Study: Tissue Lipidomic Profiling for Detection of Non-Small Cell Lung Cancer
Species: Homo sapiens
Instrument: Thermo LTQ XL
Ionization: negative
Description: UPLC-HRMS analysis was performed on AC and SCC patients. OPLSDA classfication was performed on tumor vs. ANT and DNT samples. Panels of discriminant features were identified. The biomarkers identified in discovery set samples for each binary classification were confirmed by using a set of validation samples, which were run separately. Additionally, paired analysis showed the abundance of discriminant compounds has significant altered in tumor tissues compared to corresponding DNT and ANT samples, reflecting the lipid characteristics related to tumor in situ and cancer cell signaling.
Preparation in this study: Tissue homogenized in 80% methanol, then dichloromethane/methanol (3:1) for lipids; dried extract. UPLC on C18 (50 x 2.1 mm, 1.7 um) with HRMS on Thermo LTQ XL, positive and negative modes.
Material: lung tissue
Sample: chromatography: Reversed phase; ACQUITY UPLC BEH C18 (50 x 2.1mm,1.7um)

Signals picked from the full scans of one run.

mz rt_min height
271.0035 0.57 1.0e6
296.8895 0.57 9.2e5
131.0111 0.57 8.8e5
190.0532 0.57 8.7e5
104.9522 0.57 8.5e5
313.1188 0.57 8.4e5
150.0406 0.57 7.6e5
487.3046 0.57 6.5e5
211.9697 0.57 6.4e5
236.0202 0.57 6.1e5
248.9702 0.57 6.1e5
197.9387 0.57 5.8e5
298.8866 0.57 5.8e5
242.1751 0.57 5.8e5
427.1685 0.57 5.7e5
290.0363 0.57 5.5e5
119.0334 0.57 5.4e5
129.0371 0.57 5.3e5
192.9885 0.57 5.3e5
179.0548 0.58 4.1e6
157.0104 0.58 3.2e6
118.0493 0.58 2.6e6
353.1599 0.58 2.6e6
168.0264 0.58 2.6e6
102.9551 0.58 2.1e6
161.0441 0.58 1.7e6
111.0184 0.58 1.5e6
104.0337 0.58 1.3e6
103.0384 0.58 9.6e5
213.0483 0.58 8.9e5
227.9825 0.58 8.5e5
306.9184 0.58 7.0e5
131.0447 0.58 6.8e5
267.9866 0.58 6.5e5
148.0423 0.58 6.3e5
209.0655 0.58 6.1e5
251.9884 0.58 6.0e5
244.8759 0.58 5.8e5
225.0606 0.62 3.7e6
132.0287 0.62 2.6e6
130.0858 0.62 1.6e6
236.0143 0.62 1.1e6
421.1412 0.62 9.3e5
112.9801 0.62 5.8e5
214.0322 0.62 5.7e5
147.0478 0.62 5.4e5
461.0323 0.65 3.5e6
539.0480 0.65 2.0e6
488.2367 0.65 1.5e6
431.2196 0.65 1.4e6
471.0608 0.65 1.2e6
131.0810 0.65 1.1e6
509.2354 0.65 1.1e6
267.1132 0.65 9.9e5
465.0257 0.65 8.4e5
207.1016 0.65 6.3e5
498.9292 0.65 5.7e5
293.1752 0.68 1.5e6
395.2429 0.68 1.0e6
666.0588 0.70 2.6e7
265.1472 0.70 1.1e7
173.1030 0.70 3.0e6
664.0637 0.70 1.2e6
401.1217 0.70 6.6e5
241.0909 0.70 6.5e5
128.9580 0.70 5.9e5
154.0607 0.73 3.1e6
140.0102 0.73 1.2e6
644.0106 0.73 5.3e5
309.1735 0.76 2.0e6
168.0417 0.76 1.1e6
228.0632 0.76 6.5e5
619.2879 0.78 2.7e6
353.1996 0.78 1.3e6
555.2716 0.78 1.3e6
233.1537 0.78 1.3e6
259.0216 0.78 1.2e6
425.0798 0.78 5.8e5
132.8662 0.80 9.3e5
397.2255 0.80 8.1e5
595.2880 0.80 6.6e5
531.2715 0.80 6.6e5
293.1787 0.84 9.0e6
507.2715 0.84 3.3e6
325.1836 0.84 2.1e6
319.2271 0.84 6.4e5
524.2767 0.87 1.8e6
588.3297 0.87 1.3e6
250.1440 0.87 7.4e5
134.8634 0.87 6.9e5
626.9554 0.87 6.5e5
500.2772 0.89 9.0e6
124.9976 0.89 1.2e6
401.1412 0.89 1.1e6
403.1382 0.89 1.0e6
528.2716 0.89 6.8e5
557.2867 0.89 6.0e5
568.2652 0.89 5.5e5
439.1149 0.89 5.4e5
571.2877 0.91 2.8e6
564.3295 0.91 2.2e6
339.1991 0.95 1.8e6
337.2047 0.95 1.3e6
476.2770 0.95 1.2e6
132.8662 0.95 1.0e6
785.4078 0.95 6.7e5
526.2932 0.95 6.6e5
707.3920 0.95 5.3e5
522.2823 0.98 3.0e6
597.3034 0.98 2.9e6
483.2717 0.98 1.4e6
388.2518 0.98 5.5e5
509.2871 1.00 9.4e6
616.3181 1.00 1.6e6
473.2814 1.00 1.4e6
381.2307 1.00 9.3e5
694.3344 1.00 9.0e5
281.2476 1.02 5.3e5
540.3296 1.09 2.6e7
653.4046 1.09 1.1e6
480.3093 1.09 1.0e6
608.3170 1.09 8.5e5
452.2772 1.11 7.6e6
566.3451 1.11 5.3e6
655.4204 1.11 4.7e6
691.3971 1.11 4.6e6
769.4130 1.11 3.1e6
528.3082 1.11 1.3e6
701.4257 1.11 1.0e6
133.9980 1.11 5.9e5
134.0160 1.13 6.7e5
478.2927 1.17 9.0e6
489.2763 1.20 3.0e6
321.2097 1.20 2.0e6
524.3332 1.20 1.1e6
145.9980 1.20 6.1e5
792.9401 1.20 6.0e5
339.1990 1.22 1.1e6
358.2413 1.22 5.5e5
599.3193 1.24 2.4e7
436.2822 1.24 1.9e7
524.2980 1.24 7.3e6
115.0020 1.24 2.3e6
390.2674 1.24 1.8e6
526.3501 1.24 1.7e6
265.1471 1.24 1.4e6
134.0160 1.24 1.3e6
401.2451 1.24 8.3e5
365.2356 1.24 6.8e5
124.9976 1.28 2.1e6
187.9405 1.28 5.6e5
462.2980 1.31 6.0e6
511.3030 1.31 1.4e6
552.3658 1.31 1.1e6
438.2992 1.31 1.0e6
272.2305 1.34 1.1e6
271.2272 1.46 5.3e6
425.3262 1.46 1.3e6
568.3609 1.50 1.4e7
419.2559 1.50 5.5e6
327.2323 1.50 3.5e6
450.2980 1.50 2.7e6
297.2427 1.50 2.3e6
451.2822 1.50 1.1e6
391.2844 1.50 1.1e6
421.1043 1.50 8.7e5
419.1075 1.50 7.2e5
358.2415 1.50 6.1e5
508.3393 1.50 5.4e5
369.3001 1.53 5.5e6
265.1472 1.53 1.8e6
439.3419 1.53 1.5e6
321.2098 1.53 1.2e6
443.3153 1.53 8.6e5
349.2411 1.53 8.3e5
339.1991 1.53 8.2e5
437.3263 1.53 7.4e5
133.0127 1.55 4.8e7
303.2323 1.55 2.6e7
112.9839 1.55 4.7e6
115.0020 1.55 4.2e6
195.0498 1.55 4.0e6
463.3419 1.55 3.2e6
124.9977 1.55 2.9e6
132.0287 1.55 2.6e6
146.0443 1.55 2.5e6
517.3884 1.55 2.1e6
293.1766 1.55 1.8e6
419.3157 1.55 1.6e6
453.3578 1.55 1.3e6
118.0030 1.55 1.2e6
465.3578 1.55 1.2e6
133.9980 1.55 9.8e5
231.9307 1.55 9.0e5
145.9981 1.55 8.1e5
451.3419 1.55 7.8e5
187.9406 1.55 7.6e5
491.3731 1.55 7.5e5
489.3575 1.55 6.5e5
124.0058 1.55 5.9e5
121.0027 1.55 5.8e5
480.3087 1.57 8.8e7
342.2464 1.57 3.5e6
329.2478 1.57 2.7e6
433.3313 1.57 2.2e6
285.2427 1.57 1.9e6
519.4044 1.57 1.6e6
191.0185 1.57 1.5e6
506.3234 1.57 1.4e6
313.2378 1.57 1.2e6
325.1836 1.57 8.2e5
126.9034 1.57 7.3e5
457.3163 1.57 6.8e5
279.2322 1.61 1.8e6
511.3626 1.61 1.2e6
471.2757 1.61 9.1e5
407.3157 1.61 7.7e5
383.3158 1.61 6.6e5
667.5320 1.61 6.0e5
242.1753 1.61 5.8e5
339.2533 1.61 5.5e5
591.4620 1.61 5.4e5
421.3317 1.64 1.3e6
447.3479 1.64 1.2e6
354.3006 1.64 7.8e5
400.2516 1.64 5.4e5
355.3211 1.67 1.5e7
158.9740 1.67 7.9e5
435.2880 1.67 7.4e5
115.9191 1.67 6.5e5
445.3313 1.69 6.0e6
537.4148 1.69 4.3e6
573.4513 1.69 1.5e6
403.2617 1.69 1.3e6
139.0055 1.69 5.4e5
467.3732 1.72 1.8e6
437.3027 1.72 7.3e5
539.4310 1.72 6.3e5
418.2987 1.75 5.5e5
464.3136 1.78 1.2e7
466.3305 1.87 1.0e6
299.2584 1.89 2.1e6
451.3419 1.89 5.4e5
491.3190 2.09 2.6e6
445.3314 2.09 1.0e6
331.2636 2.09 6.7e5
467.3732 2.11 8.4e5
539.4306 2.11 6.8e5
493.3889 2.11 6.4e5
447.3471 2.12 1.6e6
397.3313 2.12 1.3e6
132.0287 2.12 1.2e6
146.0444 2.12 1.1e6
433.3313 2.12 5.6e5
593.4778 2.14 1.3e6
281.2478 2.14 1.2e6
473.3625 2.14 1.1e6
265.1472 2.14 8.5e5
133.9980 2.14 7.6e5
423.3472 2.14 7.0e5
449.3632 2.14 6.6e5
505.3345 2.22 3.3e6
465.3035 2.24 5.5e7
655.4200 2.24 5.8e5
145.9981 2.26 7.4e5
126.9034 2.26 7.4e5
133.9980 2.26 7.2e5
170.8318 2.26 5.7e5
139.0055 2.28 6.3e5
499.3070 2.32 8.5e5
118.0030 2.36 8.9e5
135.0297 2.43 7.1e5
495.3142 2.45 8.4e5
479.3190 2.49 1.3e6
509.3293 2.71 1.0e6
591.3894 2.73 6.4e5
443.2466 2.81 3.3e6
112.9840 2.85 3.8e6
951.5747 3.02 2.2e6
961.6036 3.04 1.8e6
913.5823 3.04 1.1e6
509.3294 3.04 1.1e6
115.0021 3.04 8.9e5
139.0055 3.04 7.0e5
231.9307 3.04 5.8e5
493.3348 3.06 3.5e6
915.5975 3.06 2.3e6
465.3034 3.06 2.2e6
507.3503 3.08 3.7e6
505.3316 3.08 1.1e6
265.1472 3.08 1.1e6
283.2635 3.08 6.9e5
495.3009 3.08 5.7e5
124.0058 3.08 5.5e5
133.0127 3.10 9.7e6
195.0499 3.10 1.5e6
132.0287 3.10 9.4e5
146.0444 3.10 8.7e5
595.4936 3.10 7.4e5
118.0031 3.12 9.2e5
133.9980 3.12 6.9e5
293.1752 3.12 6.2e5
605.4051 3.14 9.7e5
170.8319 3.18 1.4e6
139.0055 3.18 7.7e5
126.9035 3.22 1.1e6
168.8349 3.22 9.3e5
172.8287 3.22 7.9e5
548.3769 3.26 6.3e5
158.9741 3.28 5.6e5
865.5014 3.33 2.3e6
135.0298 3.33 5.8e5
112.9840 3.47 3.6e6
791.4857 3.51 5.6e5
717.5178 3.53 7.8e5
474.3612 3.53 6.3e5
841.5013 3.55 1.8e6
817.5015 3.71 4.2e6
124.9977 3.84 6.6e5
743.4858 3.86 1.1e6
867.5168 3.86 8.9e5
446.3756 3.86 8.2e5
793.5013 3.88 3.0e6
905.5171 3.98 6.4e5
769.5016 4.04 7.4e6
843.5169 4.04 5.5e5
124.9976 4.33 6.7e5
848.5432 4.35 5.4e5
857.5169 4.37 7.4e5
819.5170 4.39 6.5e6
124.9976 4.39 7.4e5
719.5338 4.41 1.2e7
722.4966 4.45 8.3e5
720.8958 4.51 7.6e5
552.4621 4.51 5.5e5
620.4496 4.51 5.3e5
745.5492 4.53 1.7e7
118.0030 4.53 9.0e5
124.9976 4.53 7.8e5
799.5310 4.57 5.6e5
748.5120 4.61 1.6e6
874.5587 4.61 1.3e6
824.5432 4.68 2.8e6
1151.7039 4.74 1.7e6
148.9977 4.82 7.0e5
231.9306 4.86 2.8e6
121.0027 4.86 9.3e5
588.4652 4.86 7.1e5
139.0053 4.86 6.5e5
132.8662 4.86 6.3e5
136.9978 4.86 5.5e5
145.9980 4.88 1.2e6
124.9975 4.88 9.1e5
299.9184 4.88 8.1e5
206.9716 4.88 7.9e5
850.5581 4.90 4.9e6
743.4849 4.90 2.1e6
132.0287 4.90 1.8e6
847.5482 4.90 1.3e6
845.5312 4.90 1.3e6
128.0337 4.90 1.0e6
754.5073 4.90 9.4e5
154.0608 4.90 7.4e5
843.5164 4.90 7.4e5
757.5014 4.90 7.2e5
657.4967 4.90 6.1e5
561.2262 4.90 5.6e5
771.5176 4.92 5.3e8
745.5011 4.92 5.6e7
795.5162 4.92 3.7e7
881.5166 4.92 3.2e7
769.5008 4.92 2.2e7
819.5163 4.92 2.2e7
793.5006 4.92 2.0e7
786.5061 4.92 1.3e7
907.5319 4.92 9.1e6
832.5114 4.92 6.9e6
806.4955 4.92 6.2e6
800.5430 4.92 5.5e6
744.4949 4.92 4.9e6
778.5129 4.92 4.4e6
146.0443 4.92 3.1e6
383.3520 4.92 3.0e6
710.4744 4.92 2.6e6
871.5477 4.92 2.5e6
782.5321 4.92 2.1e6
760.4901 4.92 1.4e6
192.8809 4.92 1.3e6
781.4869 4.92 1.3e6
831.5001 4.92 1.2e6
133.9980 4.92 1.2e6
764.5210 4.92 1.2e6
766.5382 4.92 1.2e6
753.5060 4.92 1.1e6
742.5454 4.92 1.1e6
557.4564 4.92 1.1e6
559.4719 4.92 9.8e5
817.5012 4.92 9.6e5
732.5176 4.92 8.4e5
762.5067 4.92 8.4e5
